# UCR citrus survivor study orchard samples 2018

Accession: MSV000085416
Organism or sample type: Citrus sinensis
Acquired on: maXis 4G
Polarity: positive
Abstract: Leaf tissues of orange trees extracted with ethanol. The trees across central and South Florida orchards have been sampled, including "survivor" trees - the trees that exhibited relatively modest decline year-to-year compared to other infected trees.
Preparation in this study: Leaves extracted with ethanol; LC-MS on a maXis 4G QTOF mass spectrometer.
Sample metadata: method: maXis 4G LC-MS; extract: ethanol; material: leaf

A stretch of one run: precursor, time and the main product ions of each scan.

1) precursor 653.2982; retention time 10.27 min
mass=494.1522, height=39 / mass=496.1489, height=11 / mass=503.2421, height=24 / mass=565.2408, height=59 / mass=566.2475, height=26 / mass=594.1706, height=34 / mass=595.1744, height=25 / mass=596.1662, height=28 / mass=651.3080, height=20 / mass=653.2975, height=100

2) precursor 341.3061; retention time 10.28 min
mass=109.1011, height=17 / mass=123.0428, height=12 / mass=162.0889, height=12 / mass=165.0945, height=14 / mass=209.0804, height=23 / mass=229.0885, height=17 / mass=282.0728, height=13 / mass=324.2957, height=12 / mass=339.1784, height=22 / mass=341.3071, height=100

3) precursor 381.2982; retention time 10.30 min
mass=153.0533, height=7 / mass=201.0960, height=10 / mass=257.0800, height=14 / mass=267.0771, height=7 / mass=313.1439, height=69 / mass=314.1429, height=11 / mass=319.1494, height=12 / mass=321.1630, height=8 / mass=379.2442, height=17 / mass=381.3002, height=100

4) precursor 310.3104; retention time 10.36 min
mass=100.0745, height=19 / mass=111.1157, height=16 / mass=125.1344, height=15 / mass=139.1134, height=13 / mass=142.1205, height=27 / mass=181.0803, height=12 / mass=251.0644, height=15 / mass=254.0190, height=13 / mass=275.2707, height=18 / mass=310.3147, height=100

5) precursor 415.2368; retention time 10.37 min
mass=119.0870, height=59 / mass=151.0772, height=67 / mass=315.1647, height=33 / mass=317.1746, height=41 / mass=333.1757, height=100 / mass=335.1858, height=85 / mass=336.1916, height=45 / mass=389.0778, height=34 / mass=406.2405, height=98 / mass=406.7429, height=49

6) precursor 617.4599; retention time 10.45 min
mass=137.0586, height=5 / mass=179.0698, height=3 / mass=260.1930, height=4 / mass=299.0834, height=4 / mass=338.2748, height=3 / mass=555.2595, height=4 / mass=586.4263, height=3 / mass=615.2531, height=4 / mass=615.4430, height=4 / mass=617.4596, height=100

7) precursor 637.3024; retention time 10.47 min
mass=280.1265, height=16 / mass=457.2112, height=13 / mass=475.2141, height=21 / mass=553.2188, height=15 / mass=575.2682, height=43 / mass=576.2682, height=22 / mass=608.2544, height=19 / mass=635.2851, height=92 / mass=635.4305, height=15 / mass=637.3036, height=100

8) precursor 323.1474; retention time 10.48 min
mass=112.0322, height=12 / mass=183.0788, height=12 / mass=221.0482, height=14 / mass=255.0666, height=20 / mass=271.0960, height=17 / mass=278.1835, height=13 / mass=281.0802, height=37 / mass=282.0816, height=17 / mass=282.2158, height=12 / mass=323.1464, height=100

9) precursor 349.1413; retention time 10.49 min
mass=123.0370, height=13 / mass=159.0492, height=12 / mass=189.0520, height=12 / mass=209.0817, height=11 / mass=217.2285, height=16 / mass=264.8813, height=12 / mass=311.1249, height=10 / mass=329.3036, height=11 / mass=337.1281, height=14 / mass=349.1451, height=100

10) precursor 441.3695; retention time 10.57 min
mass=93.0678, height=65 / mass=109.1017, height=88 / mass=135.1150, height=49 / mass=145.1027, height=51 / mass=157.1062, height=72 / mass=195.1373, height=72 / mass=203.1781, height=98 / mass=251.1987, height=50 / mass=439.2462, height=100 / mass=439.3642, height=56

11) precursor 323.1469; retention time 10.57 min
mass=142.0823, height=10 / mass=155.0833, height=10 / mass=241.0476, height=15 / mass=255.0607, height=12 / mass=259.0952, height=28 / mass=281.0772, height=53 / mass=282.0764, height=11 / mass=285.0250, height=12 / mass=297.1151, height=19 / mass=323.1494, height=100

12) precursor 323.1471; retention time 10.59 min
mass=84.0428, height=11 / mass=137.0394, height=9 / mass=168.0581, height=8 / mass=212.0817, height=8 / mass=231.0692, height=8 / mass=243.0638, height=11 / mass=281.0809, height=19 / mass=282.0947, height=9 / mass=297.1172, height=15 / mass=323.1462, height=100

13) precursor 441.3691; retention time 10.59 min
mass=135.1172, height=19 / mass=163.1496, height=11 / mass=189.1618, height=16 / mass=217.2058, height=17 / mass=235.1694, height=21 / mass=237.1848, height=14 / mass=423.3959, height=12 / mass=439.2066, height=27 / mass=439.3573, height=24 / mass=441.3643, height=100

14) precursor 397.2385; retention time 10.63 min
mass=95.0842, height=10 / mass=109.1022, height=5 / mass=167.0668, height=5 / mass=249.0255, height=6 / mass=331.1336, height=7 / mass=354.1911, height=6 / mass=386.1094, height=7 / mass=395.1045, height=5 / mass=395.2499, height=7 / mass=397.2390, height=100

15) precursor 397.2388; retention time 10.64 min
mass=83.0857, height=13 / mass=109.0983, height=12 / mass=193.0747, height=11 / mass=203.1422, height=11 / mass=209.0772, height=11 / mass=355.2101, height=8 / mass=372.1982, height=9 / mass=381.3423, height=10 / mass=395.3342, height=9 / mass=397.2415, height=100

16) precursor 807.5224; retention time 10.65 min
mass=99.0461, height=4 / mass=229.0865, height=4 / mass=243.0851, height=5 / mass=365.2588, height=4 / mass=481.3549, height=5 / mass=497.3161, height=11 / mass=551.2930, height=14 / mass=552.2896, height=5 / mass=645.4824, height=5 / mass=807.5210, height=100

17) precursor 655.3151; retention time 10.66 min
mass=439.2072, height=17 / mass=452.2136, height=15 / mass=511.2701, height=29 / mass=577.2746, height=16 / mass=613.3015, height=74 / mass=614.3035, height=29 / mass=651.3130, height=15 / mass=652.3157, height=39 / mass=653.3153, height=30 / mass=655.3142, height=100

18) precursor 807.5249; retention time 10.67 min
mass=151.0356, height=6 / mass=170.0772, height=6 / mass=253.1360, height=6 / mass=475.2207, height=6 / mass=519.2907, height=6 / mass=526.1240, height=6 / mass=552.2947, height=9 / mass=680.6204, height=6 / mass=804.4841, height=6 / mass=807.5236, height=100

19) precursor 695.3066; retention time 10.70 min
mass=251.0731, height=13 / mass=449.1983, height=14 / mass=507.2384, height=15 / mass=508.2393, height=12 / mass=579.2547, height=18 / mass=608.2984, height=65 / mass=609.3031, height=17 / mass=635.2985, height=18 / mass=652.2859, height=16 / mass=695.3078, height=100

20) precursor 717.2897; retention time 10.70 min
mass=601.2486, height=12 / mass=607.2929, height=9 / mass=615.2556, height=9 / mass=618.2461, height=16 / mass=629.2659, height=15 / mass=630.2849, height=24 / mass=631.2847, height=9 / mass=713.5142, height=9 / mass=714.5033, height=12 / mass=717.2892, height=100

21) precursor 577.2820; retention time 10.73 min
mass=349.1414, height=13 / mass=405.2137, height=12 / mass=421.2358, height=13 / mass=433.2012, height=17 / mass=434.2047, height=11 / mass=461.2290, height=17 / mass=549.2805, height=22 / mass=561.2871, height=48 / mass=562.2928, height=22 / mass=577.2841, height=100

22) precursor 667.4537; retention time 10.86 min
mass=333.2042, height=28 / mass=334.2061, height=6 / mass=389.2343, height=6 / mass=563.2271, height=4 / mass=650.3026, height=7 / mass=664.3220, height=6 / mass=664.4328, height=5 / mass=665.4376, height=6 / mass=665.4978, height=12 / mass=667.4556, height=100

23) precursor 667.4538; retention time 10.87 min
mass=333.2030, height=13 / mass=334.2060, height=4 / mass=345.2506, height=1 / mass=389.2258, height=5 / mass=581.3875, height=2 / mass=650.3243, height=1 / mass=664.9347, height=3 / mass=665.3316, height=1 / mass=665.4982, height=4 / mass=667.4553, height=100

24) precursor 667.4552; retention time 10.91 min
mass=333.2032, height=10 / mass=334.2115, height=2 / mass=335.2621, height=3 / mass=345.2437, height=1 / mass=389.2289, height=7 / mass=390.2321, height=2 / mass=665.3403, height=2 / mass=665.4340, height=2 / mass=665.5070, height=3 / mass=667.4547, height=100

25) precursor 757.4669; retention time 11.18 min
mass=137.0608, height=52 / mass=231.1735, height=11 / mass=249.1835, height=18 / mass=277.1818, height=57 / mass=278.1855, height=8 / mass=337.2682, height=9 / mass=613.4488, height=100 / mass=614.4516, height=44 / mass=631.4573, height=20 / mass=632.4701, height=13

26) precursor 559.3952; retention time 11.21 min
mass=149.0985, height=7 / mass=210.0561, height=8 / mass=223.1343, height=13 / mass=257.1759, height=13 / mass=309.2078, height=9 / mass=338.1666, height=7 / mass=543.4115, height=14 / mass=557.3331, height=7 / mass=557.4415, height=14 / mass=559.3970, height=100

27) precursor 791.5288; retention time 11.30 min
mass=91.0381, height=5 / mass=93.0714, height=5 / mass=273.1861, height=4 / mass=451.2375, height=7 / mass=497.3041, height=5 / mass=498.3075, height=4 / mass=535.2807, height=12 / mass=536.3052, height=5 / mass=543.5500, height=5 / mass=791.5253, height=100

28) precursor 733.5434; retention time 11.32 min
mass=128.0572, height=1 / mass=175.1457, height=1 / mass=211.0929, height=1 / mass=262.2551, height=2 / mass=319.2194, height=1 / mass=485.2592, height=1 / mass=665.4601, height=1 / mass=730.5809, height=1 / mass=730.7169, height=2 / mass=733.5410, height=100

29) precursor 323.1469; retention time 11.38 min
mass=185.0593, height=16 / mass=213.0630, height=7 / mass=241.0448, height=12 / mass=243.0557, height=8 / mass=253.0869, height=11 / mass=279.9169, height=7 / mass=281.0726, height=14 / mass=311.1875, height=7 / mass=321.1340, height=8 / mass=323.1494, height=100

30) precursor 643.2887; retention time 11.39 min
mass=89.0595, height=1 / mass=251.1230, height=2 / mass=257.1734, height=1 / mass=519.4053, height=22 / mass=520.4038, height=3 / mass=528.2136, height=1 / mass=539.2375, height=2 / mass=640.5381, height=1 / mass=641.5296, height=3 / mass=643.2889, height=100

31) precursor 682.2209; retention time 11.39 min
mass=494.1546, height=57 / mass=495.1580, height=15 / mass=496.1495, height=18 / mass=506.1159, height=18 / mass=520.1337, height=13 / mass=522.1436, height=12 / mass=622.1975, height=100 / mass=623.2036, height=37 / mass=624.1961, height=49 / mass=682.2249, height=39

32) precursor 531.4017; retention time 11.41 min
mass=167.8621, height=3 / mass=197.0765, height=3 / mass=213.0493, height=3 / mass=251.1645, height=3 / mass=255.1230, height=3 / mass=281.0720, height=3 / mass=291.0498, height=3 / mass=303.1176, height=3 / mass=529.3732, height=6 / mass=531.4028, height=100

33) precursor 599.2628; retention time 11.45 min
mass=189.0547, height=2 / mass=236.1378, height=2 / mass=312.3239, height=2 / mass=429.3742, height=2 / mass=483.1794, height=4 / mass=484.1849, height=1 / mass=498.1862, height=3 / mass=509.2575, height=2 / mass=571.2446, height=1 / mass=599.2609, height=100

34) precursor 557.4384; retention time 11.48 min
mass=431.2254, height=15 / mass=432.2424, height=6 / mass=435.2524, height=7 / mass=445.2146, height=7 / mass=447.2136, height=6 / mass=475.2351, height=6 / mass=505.2534, height=8 / mass=510.2420, height=7 / mass=533.2546, height=22 / mass=557.4409, height=100

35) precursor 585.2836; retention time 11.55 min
mass=123.0410, height=9 / mass=207.0532, height=7 / mass=245.1266, height=7 / mass=281.1445, height=8 / mass=305.1527, height=7 / mass=339.1336, height=7 / mass=341.1563, height=8 / mass=582.4153, height=11 / mass=583.2620, height=13 / mass=585.2843, height=100

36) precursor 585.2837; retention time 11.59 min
mass=109.1004, height=15 / mass=163.1096, height=13 / mass=191.0771, height=13 / mass=193.0780, height=13 / mass=345.2392, height=25 / mass=457.2490, height=13 / mass=539.4291, height=16 / mass=556.7802, height=18 / mass=583.4685, height=15 / mass=585.2872, height=100

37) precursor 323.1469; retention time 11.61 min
mass=137.0584, height=10 / mass=225.2249, height=9 / mass=239.0673, height=22 / mass=241.0498, height=12 / mass=255.0683, height=18 / mass=281.0762, height=17 / mass=321.1612, height=11 / mass=321.2000, height=12 / mass=321.2419, height=19 / mass=323.1424, height=100

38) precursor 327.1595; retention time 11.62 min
mass=183.0809, height=10 / mass=185.0614, height=6 / mass=211.0749, height=11 / mass=217.0489, height=8 / mass=239.0692, height=11 / mass=259.0925, height=11 / mass=271.0962, height=29 / mass=285.1111, height=24 / mass=297.1123, height=29 / mass=327.1626, height=100

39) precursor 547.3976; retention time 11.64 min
mass=106.0720, height=7 / mass=130.9822, height=6 / mass=157.1040, height=15 / mass=159.1173, height=9 / mass=185.1413, height=10 / mass=191.1859, height=6 / mass=221.1385, height=7 / mass=545.3849, height=8 / mass=545.4613, height=17 / mass=547.3969, height=100

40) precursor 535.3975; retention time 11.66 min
mass=81.0678, height=9 / mass=91.0692, height=10 / mass=121.0627, height=10 / mass=123.0424, height=35 / mass=129.0683, height=11 / mass=207.1347, height=11 / mass=281.1762, height=37 / mass=282.2775, height=25 / mass=313.2761, height=16 / mass=535.3959, height=100

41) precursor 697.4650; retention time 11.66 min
mass=277.1773, height=7 / mass=363.2133, height=35 / mass=365.2208, height=6 / mass=419.2415, height=27 / mass=494.1494, height=10 / mass=520.1276, height=6 / mass=521.1382, height=6 / mass=622.1927, height=11 / mass=624.2066, height=10 / mass=697.4636, height=100

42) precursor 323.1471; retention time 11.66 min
mass=147.0300, height=10 / mass=179.0694, height=12 / mass=201.0948, height=10 / mass=223.1019, height=20 / mass=239.0648, height=24 / mass=271.0961, height=14 / mass=281.0796, height=43 / mass=282.0895, height=10 / mass=297.1177, height=11 / mass=323.1488, height=100

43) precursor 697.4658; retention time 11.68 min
mass=95.0485, height=5 / mass=182.0865, height=7 / mass=187.1483, height=6 / mass=208.0977, height=6 / mass=339.1522, height=5 / mass=363.2177, height=28 / mass=419.2475, height=8 / mass=535.1357, height=6 / mass=621.1943, height=6 / mass=697.4639, height=100

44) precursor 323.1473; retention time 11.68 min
mass=225.0913, height=17 / mass=227.0734, height=14 / mass=239.0701, height=17 / mass=243.0991, height=13 / mass=255.0660, height=18 / mass=259.0912, height=11 / mass=261.1794, height=10 / mass=281.0807, height=20 / mass=282.0823, height=15 / mass=323.1497, height=100

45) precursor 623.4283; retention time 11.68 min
mass=137.0577, height=25 / mass=167.1428, height=16 / mass=230.0901, height=19 / mass=432.1897, height=18 / mass=462.2405, height=25 / mass=497.4221, height=100 / mass=498.4201, height=35 / mass=561.2779, height=29 / mass=577.2867, height=34 / mass=621.3127, height=81

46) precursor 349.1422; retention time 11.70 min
mass=135.1158, height=11 / mass=147.9866, height=9 / mass=175.0418, height=11 / mass=181.0289, height=10 / mass=181.0817, height=16 / mass=237.1044, height=9 / mass=289.1380, height=11 / mass=327.9510, height=10 / mass=347.1857, height=27 / mass=349.1418, height=100

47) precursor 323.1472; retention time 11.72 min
mass=184.9745, height=6 / mass=213.0546, height=7 / mass=241.0499, height=9 / mass=263.1222, height=6 / mass=281.0811, height=12 / mass=282.0823, height=7 / mass=297.1022, height=9 / mass=311.1330, height=8 / mass=318.0450, height=6 / mass=323.1477, height=100

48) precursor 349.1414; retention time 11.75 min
mass=83.0090, height=9 / mass=114.0626, height=10 / mass=181.0395, height=10 / mass=184.1006, height=11 / mass=193.0819, height=9 / mass=236.1012, height=10 / mass=247.0970, height=9 / mass=329.2285, height=8 / mass=333.2145, height=14 / mass=349.1451, height=100

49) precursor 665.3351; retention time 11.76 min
mass=345.2369, height=7 / mass=475.2125, height=7 / mass=476.2168, height=7 / mass=503.2082, height=6 / mass=576.2703, height=18 / mass=619.2960, height=7 / mass=621.2767, height=7 / mass=636.2982, height=12 / mass=663.4719, height=23 / mass=665.3359, height=100

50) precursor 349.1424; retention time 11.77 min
mass=114.1039, height=14 / mass=125.1205, height=12 / mass=195.0299, height=10 / mass=221.0869, height=16 / mass=235.1283, height=11 / mass=237.1147, height=12 / mass=244.1788, height=10 / mass=275.1733, height=14 / mass=315.8682, height=21 / mass=349.1403, height=100

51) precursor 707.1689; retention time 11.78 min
mass=223.0674, height=3 / mass=225.0461, height=3 / mass=267.1302, height=3 / mass=301.0650, height=3 / mass=357.0701, height=6 / mass=373.0952, height=5 / mass=391.2380, height=3 / mass=625.8355, height=3 / mass=705.5074, height=5 / mass=707.1700, height=100

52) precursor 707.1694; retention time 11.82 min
mass=95.0929, height=6 / mass=123.0447, height=5 / mass=223.0636, height=6 / mass=229.1207, height=6 / mass=282.0557, height=6 / mass=286.0174, height=7 / mass=566.2977, height=6 / mass=578.5153, height=8 / mass=703.4813, height=5 / mass=707.1667, height=100

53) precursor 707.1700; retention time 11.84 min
mass=203.0625, height=9 / mass=251.1227, height=8 / mass=255.1218, height=8 / mass=276.2685, height=8 / mass=357.0715, height=19 / mass=475.3256, height=8 / mass=577.5199, height=9 / mass=643.5249, height=13 / mass=703.5451, height=10 / mass=707.1699, height=100

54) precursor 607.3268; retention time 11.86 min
mass=434.2474, height=13 / mass=449.2343, height=15 / mass=460.2243, height=11 / mass=461.2334, height=13 / mass=561.2911, height=56 / mass=562.2861, height=15 / mass=604.3019, height=11 / mass=604.4719, height=17 / mass=605.3189, height=16 / mass=607.3273, height=100

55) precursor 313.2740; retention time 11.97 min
mass=81.0685, height=14 / mass=85.1029, height=18 / mass=134.0609, height=13 / mass=163.1508, height=14 / mass=199.0625, height=15 / mass=203.0303, height=14 / mass=227.0417, height=23 / mass=257.0805, height=40 / mass=311.1407, height=20 / mass=313.2758, height=100

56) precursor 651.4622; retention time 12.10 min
mass=181.0894, height=14 / mass=239.1134, height=18 / mass=327.1329, height=13 / mass=348.2587, height=14 / mass=500.2212, height=13 / mass=541.3595, height=17 / mass=592.4899, height=18 / mass=593.5095, height=16 / mass=649.4971, height=39 / mass=651.4658, height=100

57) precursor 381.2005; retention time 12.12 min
mass=80.9444, height=15 / mass=186.0645, height=13 / mass=245.0840, height=13 / mass=257.0811, height=31 / mass=271.0993, height=17 / mass=299.2019, height=12 / mass=313.1470, height=100 / mass=314.1537, height=20 / mass=379.1791, height=18 / mass=381.2054, height=19

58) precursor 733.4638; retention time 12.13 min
mass=137.0583, height=26 / mass=249.1869, height=14 / mass=277.1803, height=38 / mass=313.2717, height=9 / mass=421.2630, height=6 / mass=589.4454, height=100 / mass=590.4481, height=42 / mass=591.4757, height=6 / mass=607.4614, height=14 / mass=731.3702, height=6

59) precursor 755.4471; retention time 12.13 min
mass=145.0286, height=12 / mass=177.0562, height=17 / mass=249.1840, height=10 / mass=277.1786, height=12 / mass=306.2797, height=11 / mass=461.2709, height=11 / mass=629.4352, height=48 / mass=630.4396, height=36 / mass=647.4458, height=11 / mass=755.4457, height=100

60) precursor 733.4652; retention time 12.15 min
mass=137.0598, height=48 / mass=249.1910, height=14 / mass=277.1838, height=35 / mass=278.1806, height=12 / mass=313.2679, height=14 / mass=589.4484, height=100 / mass=590.4476, height=48 / mass=591.4589, height=15 / mass=607.4604, height=26 / mass=608.4664, height=12

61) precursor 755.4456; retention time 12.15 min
mass=137.0576, height=11 / mass=177.0534, height=22 / mass=193.1259, height=7 / mass=435.0987, height=6 / mass=486.7379, height=7 / mass=629.4360, height=61 / mass=630.4447, height=15 / mass=631.4437, height=10 / mass=647.4536, height=10 / mass=755.4464, height=100

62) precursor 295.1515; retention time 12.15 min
mass=125.0439, height=11 / mass=136.0507, height=13 / mass=152.0194, height=9 / mass=157.0878, height=9 / mass=195.1008, height=19 / mass=237.1104, height=23 / mass=241.0806, height=10 / mass=288.7212, height=15 / mass=293.1904, height=12 / mass=295.1511, height=100

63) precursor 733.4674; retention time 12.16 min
mass=111.0436, height=6 / mass=137.0614, height=19 / mass=179.1093, height=6 / mass=249.1858, height=9 / mass=277.1809, height=36 / mass=278.1847, height=10 / mass=589.4463, height=100 / mass=590.4503, height=35 / mass=607.4530, height=11 / mass=608.4713, height=8

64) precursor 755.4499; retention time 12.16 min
mass=148.9958, height=7 / mass=177.0516, height=12 / mass=317.1642, height=6 / mass=335.1785, height=10 / mass=337.2769, height=10 / mass=629.4377, height=56 / mass=630.4500, height=18 / mass=631.4578, height=16 / mass=752.5270, height=6 / mass=755.4505, height=100

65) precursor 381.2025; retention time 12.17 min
mass=109.1046, height=20 / mass=179.1077, height=21 / mass=187.0381, height=30 / mass=215.0703, height=32 / mass=223.0999, height=26 / mass=271.0980, height=60 / mass=309.2059, height=21 / mass=313.1460, height=100 / mass=314.1414, height=25 / mass=379.2709, height=28

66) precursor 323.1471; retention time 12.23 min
mass=109.1001, height=7 / mass=111.0495, height=6 / mass=241.0488, height=14 / mass=241.0899, height=7 / mass=281.0811, height=16 / mass=297.1149, height=13 / mass=299.0805, height=7 / mass=321.1689, height=6 / mass=321.2546, height=9 / mass=323.1488, height=100

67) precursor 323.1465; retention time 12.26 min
mass=116.9698, height=11 / mass=153.0715, height=11 / mass=241.0454, height=13 / mass=242.0531, height=12 / mass=265.1031, height=13 / mass=281.0777, height=32 / mass=285.0504, height=13 / mass=302.9876, height=14 / mass=321.1623, height=17 / mass=323.1495, height=100

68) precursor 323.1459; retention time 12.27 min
mass=227.0692, height=6 / mass=239.0704, height=7 / mass=241.0493, height=5 / mass=271.0994, height=4 / mass=281.0798, height=25 / mass=293.0499, height=4 / mass=297.1101, height=9 / mass=321.1603, height=9 / mass=321.2446, height=10 / mass=323.1462, height=100

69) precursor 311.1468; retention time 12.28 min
mass=81.0386, height=19 / mass=138.0725, height=22 / mass=181.0836, height=42 / mass=215.0343, height=20 / mass=237.1121, height=20 / mass=243.0700, height=32 / mass=269.0817, height=18 / mass=309.1368, height=33 / mass=309.1577, height=30 / mass=311.1442, height=100

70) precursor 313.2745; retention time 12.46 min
mass=95.0833, height=22 / mass=123.0532, height=17 / mass=193.0770, height=19 / mass=239.2505, height=21 / mass=241.7270, height=19 / mass=243.0686, height=18 / mass=257.0780, height=47 / mass=258.1075, height=24 / mass=311.1516, height=41 / mass=313.2701, height=100

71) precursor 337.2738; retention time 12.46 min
mass=83.0842, height=18 / mass=95.0841, height=22 / mass=109.0994, height=20 / mass=114.0904, height=17 / mass=123.1137, height=16 / mass=142.1236, height=25 / mass=303.3123, height=19 / mass=321.3170, height=30 / mass=335.2144, height=18 / mass=337.2763, height=100

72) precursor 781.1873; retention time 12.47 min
mass=95.0838, height=7 / mass=137.0605, height=7 / mass=177.0923, height=6 / mass=209.1136, height=7 / mass=355.0727, height=7 / mass=357.0638, height=7 / mass=371.1016, height=9 / mass=372.1057, height=7 / mass=373.0932, height=6 / mass=781.1862, height=100

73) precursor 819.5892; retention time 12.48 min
mass=123.0345, height=4 / mass=424.2597, height=4 / mass=457.2059, height=4 / mass=519.3018, height=4 / mass=547.3259, height=4 / mass=574.4777, height=5 / mass=801.5841, height=5 / mass=817.4106, height=7 / mass=817.5618, height=4 / mass=819.5895, height=100

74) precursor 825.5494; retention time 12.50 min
mass=147.1135, height=9 / mass=313.1780, height=10 / mass=519.2891, height=26 / mass=548.3284, height=11 / mass=554.3983, height=15 / mass=574.4735, height=12 / mass=821.5425, height=11 / mass=821.5901, height=23 / mass=822.5930, height=15 / mass=825.5501, height=100

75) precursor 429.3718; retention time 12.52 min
mass=121.1012, height=8 / mass=165.0924, height=51 / mass=166.0971, height=13 / mass=191.1049, height=10 / mass=205.1238, height=9 / mass=219.1384, height=13 / mass=427.1890, height=16 / mass=427.2266, height=11 / mass=427.3028, height=8 / mass=429.3685, height=100

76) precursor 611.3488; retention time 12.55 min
mass=181.0851, height=15 / mass=209.0768, height=14 / mass=237.1096, height=19 / mass=313.1797, height=33 / mass=553.3902, height=100 / mass=554.3898, height=59 / mass=608.2560, height=12 / mass=608.4708, height=11 / mass=609.3459, height=12 / mass=611.3547, height=16

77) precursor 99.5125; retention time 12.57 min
mass=88.0049, height=100 / mass=88.0267, height=6 / mass=89.0001, height=11 / mass=93.0547, height=6 / mass=97.0092, height=80 / mass=97.1052, height=5 / mass=98.0065, height=28

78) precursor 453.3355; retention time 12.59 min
mass=115.0767, height=4 / mass=123.0415, height=12 / mass=187.0359, height=73 / mass=188.0397, height=9 / mass=197.0738, height=4 / mass=205.0392, height=5 / mass=265.1072, height=4 / mass=433.3672, height=5 / mass=451.1839, height=5 / mass=453.3356, height=100

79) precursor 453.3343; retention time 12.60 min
mass=123.0402, height=3 / mass=187.0360, height=42 / mass=188.0380, height=6 / mass=205.0513, height=2 / mass=367.1875, height=2 / mass=451.2352, height=4 / mass=453.3345, height=100

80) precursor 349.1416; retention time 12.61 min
mass=123.0403, height=19 / mass=141.9823, height=10 / mass=151.1000, height=12 / mass=174.0088, height=11 / mass=181.0892, height=10 / mass=229.0376, height=11 / mass=291.1649, height=18 / mass=347.1800, height=19 / mass=347.2559, height=13 / mass=349.1449, height=100

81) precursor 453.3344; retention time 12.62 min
mass=187.0370, height=37 / mass=188.0444, height=2 / mass=193.0897, height=2 / mass=205.0458, height=2 / mass=411.0991, height=2 / mass=451.2001, height=2 / mass=451.2249, height=2 / mass=453.3354, height=100

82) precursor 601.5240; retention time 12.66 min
mass=123.0424, height=16 / mass=139.0767, height=16 / mass=147.1190, height=8 / mass=161.1315, height=12 / mass=181.0841, height=10 / mass=236.1106, height=8 / mass=598.2994, height=10 / mass=599.2749, height=10 / mass=599.5031, height=14 / mass=601.5255, height=100

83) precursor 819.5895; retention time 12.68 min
mass=123.0815, height=5 / mass=169.0247, height=3 / mass=179.0733, height=5 / mass=223.0997, height=4 / mass=230.0288, height=3 / mass=295.1548, height=4 / mass=816.5460, height=3 / mass=817.5694, height=17 / mass=817.6487, height=4 / mass=819.5900, height=100

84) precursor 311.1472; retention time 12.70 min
mass=123.1145, height=17 / mass=138.0962, height=16 / mass=139.0746, height=24 / mass=181.0740, height=14 / mass=193.0796, height=21 / mass=195.0983, height=26 / mass=229.0532, height=17 / mass=237.1121, height=47 / mass=309.1339, height=60 / mass=311.1439, height=100

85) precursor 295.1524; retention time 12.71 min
mass=124.0826, height=12 / mass=147.0423, height=12 / mass=209.1194, height=13 / mass=213.0554, height=16 / mass=231.0981, height=12 / mass=237.1078, height=19 / mass=250.9481, height=17 / mass=293.1380, height=27 / mass=293.1726, height=20 / mass=295.1541, height=100

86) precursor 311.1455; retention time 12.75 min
mass=123.0062, height=20 / mass=123.0417, height=31 / mass=181.0886, height=55 / mass=193.0811, height=28 / mass=237.1089, height=60 / mass=268.0966, height=25 / mass=309.1323, height=77 / mass=309.1662, height=35 / mass=309.2068, height=22 / mass=311.1441, height=100

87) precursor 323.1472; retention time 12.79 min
mass=143.0541, height=9 / mass=237.1164, height=8 / mass=241.0505, height=13 / mass=265.1050, height=11 / mass=281.0817, height=14 / mass=282.0839, height=8 / mass=321.1269, height=14 / mass=321.1648, height=7 / mass=321.2114, height=10 / mass=323.1493, height=100

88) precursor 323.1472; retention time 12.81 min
mass=189.0577, height=8 / mass=203.0239, height=9 / mass=239.0677, height=7 / mass=241.0487, height=8 / mass=271.0909, height=9 / mass=281.0742, height=12 / mass=282.0832, height=11 / mass=297.1189, height=7 / mass=321.1271, height=10 / mass=323.1506, height=100

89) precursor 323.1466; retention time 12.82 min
mass=141.0542, height=6 / mass=145.9389, height=6 / mass=154.9911, height=7 / mass=237.0894, height=7 / mass=241.0465, height=13 / mass=243.0618, height=6 / mass=281.0777, height=9 / mass=290.1432, height=7 / mass=295.1333, height=6 / mass=323.1463, height=100

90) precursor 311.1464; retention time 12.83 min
mass=123.0428, height=58 / mass=149.1336, height=20 / mass=175.9472, height=14 / mass=181.0835, height=21 / mass=183.0788, height=16 / mass=237.1071, height=29 / mass=257.0825, height=34 / mass=272.1976, height=18 / mass=309.1331, height=100 / mass=309.1685, height=39

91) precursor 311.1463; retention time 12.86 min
mass=139.0780, height=14 / mass=159.0443, height=23 / mass=163.0738, height=23 / mass=164.0844, height=16 / mass=181.0871, height=17 / mass=182.0721, height=15 / mass=228.0429, height=16 / mass=257.0795, height=19 / mass=309.1356, height=65 / mass=311.1417, height=100

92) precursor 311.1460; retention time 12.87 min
mass=80.9500, height=56 / mass=123.0433, height=78 / mass=125.0245, height=50 / mass=179.0701, height=68 / mass=181.0862, height=83 / mass=237.1110, height=69 / mass=271.1022, height=40 / mass=309.1300, height=100 / mass=309.1598, height=97 / mass=309.1870, height=59

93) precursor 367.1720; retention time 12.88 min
mass=121.0596, height=25 / mass=123.0395, height=20 / mass=125.1350, height=15 / mass=191.1147, height=17 / mass=204.0057, height=16 / mass=237.1115, height=33 / mass=251.1335, height=17 / mass=365.1576, height=58 / mass=365.1975, height=55 / mass=367.1682, height=100

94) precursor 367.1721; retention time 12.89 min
mass=83.0141, height=23 / mass=121.0622, height=26 / mass=123.0407, height=51 / mass=137.0550, height=40 / mass=237.1134, height=77 / mass=365.1041, height=33 / mass=365.1635, height=39 / mass=365.1922, height=48 / mass=365.2438, height=24 / mass=367.1759, height=100

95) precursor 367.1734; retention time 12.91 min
mass=111.0790, height=24 / mass=123.0427, height=44 / mass=137.0574, height=32 / mass=179.1038, height=26 / mass=181.0831, height=34 / mass=237.1128, height=50 / mass=307.1573, height=25 / mass=365.1364, height=27 / mass=365.1818, height=23 / mass=367.1689, height=100

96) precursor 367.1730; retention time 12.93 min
mass=121.0643, height=34 / mass=123.0427, height=75 / mass=137.0575, height=63 / mass=163.0726, height=27 / mass=181.0893, height=51 / mass=237.1111, height=58 / mass=302.9449, height=29 / mass=365.1567, height=65 / mass=365.2018, height=49 / mass=367.1779, height=100

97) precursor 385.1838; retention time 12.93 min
mass=90.9769, height=28 / mass=137.0532, height=26 / mass=183.0703, height=40 / mass=253.1098, height=28 / mass=255.1234, height=23 / mass=313.0778, height=33 / mass=383.1357, height=38 / mass=383.1635, height=41 / mass=383.1969, height=69 / mass=385.1874, height=100

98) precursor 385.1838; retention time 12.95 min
mass=123.0417, height=56 / mass=135.0764, height=27 / mass=137.0578, height=40 / mass=179.1081, height=27 / mass=197.0778, height=31 / mass=255.1188, height=87 / mass=313.1377, height=21 / mass=330.0978, height=21 / mass=383.2043, height=65 / mass=385.1828, height=100

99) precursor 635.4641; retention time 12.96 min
mass=123.0391, height=4 / mass=195.1012, height=4 / mass=223.0958, height=4 / mass=335.2556, height=10 / mass=355.3235, height=4 / mass=632.5383, height=4 / mass=633.1583, height=9 / mass=633.4005, height=5 / mass=633.5045, height=4 / mass=635.4631, height=100

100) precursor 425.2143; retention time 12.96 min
mass=123.0419, height=39 / mass=183.0630, height=16 / mass=191.0967, height=13 / mass=193.0833, height=13 / mass=237.1103, height=42 / mass=295.1488, height=22 / mass=341.2864, height=18 / mass=423.2035, height=81 / mass=423.2336, height=53 / mass=425.2115, height=100
